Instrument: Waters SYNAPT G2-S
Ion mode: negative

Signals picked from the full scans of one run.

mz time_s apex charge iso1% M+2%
379.155 33 1.2e4 - - -
253.086 33 3.1e3 - - -
113.024 33 2.3e3 - - -
187.942 33 1.4e3 - - -
231.932 33 7.4e2 - - -
295.050 36 3.5e5 - - -
102.956 36 4.0e4 - - -
112.986 36 3.6e4 - - -
248.961 36 2.9e4 - - -
349.106 36 2.4e4 - - -
145.062 36 2.3e4 - - -
180.973 36 1.4e4 - - -
316.948 36 1.3e4 - - -
321.053 36 7.2e3 - - -
214.049 36 6.0e3 - - -
128.035 36 4.0e3 - - -
333.092 36 3.9e3 - - -
289.102 36 3.5e3 - - -
182.046 36 3.1e3 - - -
180.066 36 2.7e3 - - -
273.053 36 2.5e3 - - -
146.983 36 2.4e3 - - -
127.052 36 2.4e3 - - -
186.039 36 1.4e3 - - -
242.080 39 5.6e3 - - -
146.046 39 5.4e3 - - -
89.024 39 4.9e3 - - -
145.098 39 4.0e3 - - -
213.086 39 3.4e3 - - -
157.012 39 3.3e3 - - -
201.038 39 1.7e3 - - -
281.108 39 1.5e3 - - -
186.930 39 1.5e3 - - -
251.097 39 1.4e3 - - -
292.987 39 1.2e3 - - -
96.960 39 1.1e3 - - -
187.098 39 1.0e3 - - -
397.161 39 4.9e2 - - -
138.860 39 4.7e2 - - -
134.866 42 7.5e3 - - -
